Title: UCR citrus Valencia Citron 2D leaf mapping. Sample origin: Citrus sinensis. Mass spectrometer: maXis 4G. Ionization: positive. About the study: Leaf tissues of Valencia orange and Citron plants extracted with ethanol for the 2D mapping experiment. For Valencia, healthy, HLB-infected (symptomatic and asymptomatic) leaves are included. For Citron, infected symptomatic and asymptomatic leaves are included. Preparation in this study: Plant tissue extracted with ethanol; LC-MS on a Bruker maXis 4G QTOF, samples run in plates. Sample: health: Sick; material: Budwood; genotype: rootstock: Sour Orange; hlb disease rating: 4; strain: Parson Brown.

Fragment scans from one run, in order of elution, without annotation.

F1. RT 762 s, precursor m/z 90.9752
strong (>30%): 89.4897

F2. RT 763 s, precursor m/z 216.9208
strong (>30%): 80.9474 83.0875 90.9762 133.9277 151.9386 169.9517 174.9595 176.0997
medium (5-30%): 82.9440 153.9377 175.0856 175.1103 191.0697 198.1563

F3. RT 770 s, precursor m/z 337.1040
strong (>30%): 337.1058
medium (5-30%): 80.9492 100.0785 109.1031 190.9030 198.8891 200.0834 207.0275 269.0043 335.2283
weak (<5%): 184.8860 303.8079

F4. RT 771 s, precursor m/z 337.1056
strong (>30%): 337.1039
medium (5-30%): 85.1008 148.9299 169.0838 195.2118 198.8878 210.1910 275.1557 276.8678 295.1198 321.2979 335.1887 335.2971
weak (<5%): 253.0789

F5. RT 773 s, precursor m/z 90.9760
strong (>30%): 88.0033

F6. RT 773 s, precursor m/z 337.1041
strong (>30%): 337.1024
medium (5-30%): 107.0860 107.9676 120.8753 142.9361 167.0892 184.8859 218.9310 230.8717 242.8442 256.9142 261.2113 282.8668 288.8593

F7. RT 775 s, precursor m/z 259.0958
strong (>30%): 90.9628 90.9772 107.9648 154.9682 156.9910 161.0569 170.0776 189.0496 205.0417 210.8882 213.0531 218.1240 220.8732 229.0457

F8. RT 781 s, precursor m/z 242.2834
strong (>30%): 242.2812
medium (5-30%): 90.9815 107.9673 117.0650 131.0481 135.9980 159.0464 179.9804 184.8867 185.8473 187.1106 189.0506 202.9961 238.8787

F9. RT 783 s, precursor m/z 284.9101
strong (>30%): 80.9481 210.8744 233.9001 261.8937 262.8958 279.9052
medium (5-30%): 158.9591 173.1056 217.8842 230.8721 235.8973 256.8926 281.9007 283.2831

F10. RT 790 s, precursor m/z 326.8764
strong (>30%): 158.9631 233.9019 251.9130 279.9098
medium (5-30%): 90.9764 165.9350 184.8963 210.8824 228.8968 243.0916 243.8833 261.8941 281.8956 325.3354

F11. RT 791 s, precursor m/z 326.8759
strong (>30%): 90.9769 158.9643 279.9055
medium (5-30%): 141.1002 183.0776 190.8973 228.8974 261.8933 263.8904 281.8946 284.8191 284.9090 285.1091 297.1074

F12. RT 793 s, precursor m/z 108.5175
strong (>30%): 88.0065 97.0082 106.0146

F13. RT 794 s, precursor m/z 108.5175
strong (>30%): 99.5078

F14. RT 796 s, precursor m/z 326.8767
strong (>30%): 90.9757 158.9649 261.8933 279.9053
medium (5-30%): 212.8783 233.9021 251.9440 261.8122 263.8943 284.9090 303.6923 304.6783 324.3330 325.1954

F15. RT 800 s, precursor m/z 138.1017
strong (>30%): 138.1040
medium (5-30%): 116.9743 122.0759 134.9831

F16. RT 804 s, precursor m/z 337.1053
strong (>30%): 337.1036
medium (5-30%): 127.0890 184.8918 190.9083 191.8883 197.0063 209.9042 217.1872 268.8484 275.1942 296.8682 308.8805 335.2716
weak (<5%): 165.9214

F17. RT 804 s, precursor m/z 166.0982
strong (>30%): 166.0991
medium (5-30%): 80.9469 107.9669 120.9727 121.0449 124.0566 124.0856 125.0682 125.0832 126.0575 146.9442 148.0885 149.0913 150.0991

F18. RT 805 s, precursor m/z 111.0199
strong (>30%): 88.0046 97.0110 106.0134
medium (5-30%): 89.9997 91.9880 98.0057 100.0147 101.9492 107.0168 107.1039 109.0187 111.0190
weak (<5%): 99.9965 107.1423

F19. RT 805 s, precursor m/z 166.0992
strong (>30%): 124.0860 166.0973
medium (5-30%): 80.9341 80.9475 83.0575 107.9645 110.0572 123.0908 124.0696 125.0711 126.0745 146.9594 148.0779 149.0867

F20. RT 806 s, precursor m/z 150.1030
strong (>30%): 150.1001
medium (5-30%): 80.9482 108.8996 116.9722 123.0934 124.0858 135.0729 136.0997

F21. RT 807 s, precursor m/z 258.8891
strong (>30%): 90.9757
medium (5-30%): 108.9861 146.0959 149.1076 160.0379 174.2029 177.0557 205.8951 207.0626 217.0936 218.0828 229.0502 257.1424 257.1717

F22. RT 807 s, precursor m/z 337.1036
strong (>30%): 337.1081
medium (5-30%): 80.9480 81.0702 107.9630 149.1314 185.8944 263.8282 285.1284 292.8591 293.9261 296.3301 297.3431 319.2776 335.0133

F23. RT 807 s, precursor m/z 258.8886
strong (>30%): 90.9748 115.9634 205.0455
medium (5-30%): 91.9835 156.0233 157.0643 173.0232 199.1236 217.8870 229.0429 229.1585 239.0762 240.9661 244.0636

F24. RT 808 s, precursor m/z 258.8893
strong (>30%): 90.9744
medium (5-30%): 125.1227 156.0912 185.0760 190.9019 206.1555 217.0233 217.0496 218.1391 218.9643 227.0617 240.1841 246.9012 257.1883

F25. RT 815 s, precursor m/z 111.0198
strong (>30%): 97.0099 106.0133
medium (5-30%): 78.9982 88.0029 89.0024 98.0093 107.0141 109.0195 111.0163

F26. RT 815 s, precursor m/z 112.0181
strong (>30%): 97.0092 98.0068 106.0145
medium (5-30%): 79.9975 88.0050 89.0022 97.1217 100.0157 107.0124 107.0408 108.0120 109.0206 110.0159
weak (<5%): 94.0689

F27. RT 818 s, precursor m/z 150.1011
strong (>30%): 150.0994
medium (5-30%): 80.9283 80.9466 82.9364 90.9771 91.0543 107.9477 116.9703 123.0880 123.9650 124.0886

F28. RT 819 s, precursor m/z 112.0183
strong (>30%): 89.0025 97.0090 98.0061 106.0152 109.0198
medium (5-30%): 79.0001 88.0033 100.0072 102.9582 107.0110 107.8544 110.0156 110.0706 112.0149

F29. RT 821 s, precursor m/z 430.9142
strong (>30%): 90.9763 226.9524
medium (5-30%): 158.9615 184.8893 207.1732 227.0906 228.2155 250.8761 264.0887 294.9399 326.0333 362.9224 428.2295 429.2847

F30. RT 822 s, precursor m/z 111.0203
strong (>30%): 97.0083 98.0085 106.0157 111.0205
medium (5-30%): 74.9343 83.0567 88.0050 93.9579 94.9611 100.0123 100.9491 107.0090 108.0113 109.0217
